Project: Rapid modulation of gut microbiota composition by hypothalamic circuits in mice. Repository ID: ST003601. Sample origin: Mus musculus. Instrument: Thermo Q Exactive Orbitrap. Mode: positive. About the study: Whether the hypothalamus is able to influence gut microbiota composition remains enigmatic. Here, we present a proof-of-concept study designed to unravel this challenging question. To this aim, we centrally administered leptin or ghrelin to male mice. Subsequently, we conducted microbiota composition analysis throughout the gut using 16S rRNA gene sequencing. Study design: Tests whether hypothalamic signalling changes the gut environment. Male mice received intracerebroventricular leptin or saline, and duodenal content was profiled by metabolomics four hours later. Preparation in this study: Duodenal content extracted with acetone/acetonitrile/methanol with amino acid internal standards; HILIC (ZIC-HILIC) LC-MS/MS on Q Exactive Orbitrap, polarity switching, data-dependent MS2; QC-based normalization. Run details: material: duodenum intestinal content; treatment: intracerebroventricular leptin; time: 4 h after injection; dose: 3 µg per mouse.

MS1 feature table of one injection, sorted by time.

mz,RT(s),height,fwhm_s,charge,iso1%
418.2258,148,2.2e5,13,-,-
480.2772,148,2.1e5,36,-,-
383.2285,148,1.9e5,23,-,-
457.2655,148,1.9e5,36,-,-
208.0967,148,1.4e5,13,-,-
81.0472,148,1.2e5,69,-,-
527.3182,148,9.1e4,13,-,-
178.1226,148,6.0e4,26,-,-
433.2105,148,5.0e4,16,-,-
123.0854,151,7.3e5,13,-,-
362.1376,151,4.0e5,13,-,-
161.0920,151,2.7e5,16,-,-
482.3294,151,2.6e5,20,-,-
195.0877,151,4.4e4,49,-,-
484.3127,154,1.9e6,13,1,26
272.1602,154,1.7e6,13,1,12
256.1289,154,1.2e6,16,-,-
524.3440,154,6.6e5,13,-,-
540.3387,154,5.6e5,13,1,30
431.2319,154,4.4e5,30,-,-
185.0920,154,3.8e5,16,-,-
269.1857,154,3.7e5,10,-,-
147.0764,154,3.3e5,13,-,-
434.2375,154,2.5e5,16,-,-
626.3872,154,2.5e5,13,-,-
226.1436,154,2.5e5,16,-,-
346.1429,154,1.9e5,13,-,-
327.1655,154,1.7e5,13,-,-
223.1691,154,1.6e5,16,-,-
143.0815,154,1.1e5,85,-,-
101.0419,154,1.1e5,13,-,-
512.2687,154,8.6e4,13,-,-
173.0920,154,8.3e4,85,-,-
337.2727,154,6.3e4,29,-,-
521.5117,154,6.1e4,39,-,-
75.0998,154,5.7e4,69,-,-
114.0704,154,5.5e4,23,-,-
86.0235,154,5.1e4,46,-,-
435.2235,154,5.0e4,16,-,-
118.0862,157,2.1e6,32,-,-
512.3076,157,1.6e6,13,-,-
344.2176,157,1.4e6,13,-,-
411.2598,157,1.3e6,16,1,18
385.2441,157,1.2e6,13,-,-
276.1009,157,1.1e6,16,-,-
529.2938,157,1.1e6,16,1,32
769.4811,157,1.0e6,13,1,45
332.1635,157,8.5e5,13,-,-
375.1692,157,6.8e5,13,-,-
431.2496,157,6.0e5,16,-,-
202.1073,157,5.8e5,16,-,-
420.2450,157,5.7e5,10,-,-
321.1112,157,5.7e5,13,-,-
417.1798,157,5.3e5,13,-,-
442.2654,157,4.9e5,13,1,24
397.2442,157,4.4e5,16,-,-
79.0291,157,4.1e5,138,-,-
505.2321,157,3.8e5,19,-,-
105.0423,157,3.7e5,16,-,-
344.1813,157,3.6e5,13,-,-
156.1383,157,3.6e5,16,-,-
303.1547,157,3.3e5,10,-,-
389.1848,157,3.2e5,13,-,-
401.2390,157,2.9e5,16,-,-
387.2233,157,2.8e5,16,-,-
284.1601,157,2.7e5,13,-,-
788.5424,157,2.6e5,13,1,44
425.2754,157,2.5e5,16,-,-
326.2069,157,2.5e5,16,-,-
378.2021,157,2.4e5,13,-,-
318.1655,157,2.4e5,13,-,-
666.3840,157,2.2e5,16,-,-
643.3477,157,2.0e5,13,-,-
459.2441,157,1.9e5,13,-,-
207.0569,157,1.9e5,13,-,-
790.5573,157,1.7e5,13,-,-
742.5366,157,1.6e5,13,-,-
501.2911,157,1.6e5,13,-,-
770.5683,157,1.5e5,16,1,43
429.2341,157,1.3e5,33,-,-
348.1473,157,1.3e5,13,-,-
315.1370,157,1.3e5,23,-,-
443.2494,157,1.1e5,39,-,-
472.2759,157,1.1e5,16,-,-
599.3765,157,1.0e5,20,-,-
474.2553,157,9.6e4,16,-,-
121.0722,157,8.7e4,13,-,-
134.0811,157,8.1e4,46,-,-
140.0818,157,7.5e4,85,-,-
100.1120,157,7.5e4,153,-,-
387.2019,157,6.6e4,13,-,-
548.3251,157,6.1e4,36,-,-
550.3410,157,5.8e4,36,-,-
502.4980,157,5.5e4,46,-,-
159.1240,157,5.5e4,46,-,-
573.3563,157,5.2e4,13,-,-
132.0767,157,4.9e4,39,-,-
181.1335,157,4.6e4,26,-,-
189.0869,161,1.1e6,13,-,-
300.1914,161,8.0e5,23,-,-
205.0640,161,3.2e5,13,-,-
470.2971,161,3.0e5,32,1,30
388.2071,161,2.8e5,26,-,-
114.0550,161,2.5e5,16,-,-
494.3109,161,2.4e5,13,-,-
367.1526,161,2.0e5,13,-,-
320.1270,161,1.6e5,16,-,-
139.0501,161,1.4e5,16,-,-
282.0826,161,1.3e5,26,-,-
146.0270,161,7.5e4,26,-,-
142.0863,161,6.7e4,121,-,-
324.2894,161,5.1e4,49,-,-
176.1135,161,4.9e4,33,-,-
513.2973,164,2.3e5,26,1,33
438.2692,164,2.2e5,16,-,-
152.0541,164,1.9e5,13,-,-
746.5682,164,1.4e5,26,1,62
132.0477,164,1.3e5,13,-,-
416.2132,167,1.0e6,16,1,30
130.0498,167,9.2e5,16,-,-
447.2595,167,4.3e5,13,-,-
441.2336,167,8.8e4,16,-,-
659.3389,170,1.7e6,13,-,-
184.0602,170,1.3e6,16,-,-
294.2058,170,1.0e6,13,-,-
100.0756,170,8.1e5,13,-,-
627.3674,170,7.4e5,16,1,43
228.0862,170,7.2e5,13,-,-
201.1232,170,6.9e5,16,-,-
316.1862,170,6.0e5,23,1,14
60.0446,170,4.0e5,32,-,-
346.1965,170,4.0e5,32,-,-
718.5366,170,2.1e5,23,-,-
696.4283,170,1.5e5,13,-,-
175.1072,170,1.4e5,23,-,-
577.2633,170,1.3e5,10,-,-
415.2176,170,1.3e5,13,-,-
571.3439,170,8.0e4,19,-,-
71.0604,170,5.0e4,36,-,-
114.0371,174,1.9e6,13,-,-
290.1163,174,1.6e6,13,-,-
84.0807,174,1.6e6,88,-,-
163.0556,174,1.6e6,13,-,-
661.3546,174,1.4e6,13,1,35
122.0269,174,1.1e6,16,-,-
325.2115,174,1.1e6,13,-,-
482.2939,174,1.1e6,19,1,32
165.0618,174,9.7e5,13,-,-
74.0964,174,9.5e5,118,-,-
510.3283,174,8.6e5,13,1,27
72.0808,174,6.8e5,52,-,-
431.2316,174,5.9e5,13,-,-
83.0578,174,5.8e5,91,-,-
327.1005,174,5.6e5,16,1,13
347.1375,174,4.7e5,13,-,-
428.2496,174,4.6e5,16,1,17
203.1026,174,3.8e5,16,-,-
67.0418,174,3.6e5,125,-,-
73.0104,174,3.5e5,10,-,-
167.0644,174,3.3e5,13,-,-
86.9895,174,3.1e5,13,-,-
378.1682,174,2.2e5,13,-,-
148.0416,174,2.1e5,16,-,-
457.2652,174,1.9e5,16,-,-
722.4428,174,1.8e5,23,-,-
119.0566,174,1.8e5,10,-,-
144.0475,174,1.8e5,16,-,-
171.0761,174,1.6e5,16,-,-
403.2002,174,1.5e5,19,-,-
128.0705,174,1.5e5,16,-,-
199.1075,174,1.3e5,13,-,-
105.0001,174,1.3e5,13,-,-
380.1920,174,1.3e5,16,-,-
461.2596,174,1.1e5,23,-,-
555.3490,174,8.8e4,16,-,-
95.0630,174,8.6e4,62,-,-
518.2634,174,7.1e4,16,-,-
377.2429,174,6.2e4,23,-,-
267.1715,174,6.1e4,82,-,-
86.0712,174,4.9e4,72,-,-
500.2485,177,9.5e5,13,1,27
675.3333,177,8.5e5,23,1,38
162.0017,177,7.5e5,23,-,-
203.0845,177,4.8e5,13,-,-
433.2420,177,4.2e5,29,-,-
326.1341,177,3.2e5,13,-,-
468.2812,177,1.8e5,13,-,-
108.0807,177,1.4e5,26,-,-
375.1292,177,1.3e5,23,-,-
429.2697,177,1.2e5,19,-,-
679.3377,177,7.7e4,13,-,-
130.1087,177,7.0e4,79,-,-
118.0862,180,1.6e6,32,-,-
343.1969,180,8.3e5,19,1,13
272.1602,180,7.5e5,26,1,11
233.1129,180,6.2e5,10,-,-
334.1756,180,4.6e5,10,1,31
210.1486,180,4.5e5,16,-,-
552.3383,180,3.7e5,19,1,32
371.1919,180,3.0e5,16,-,-
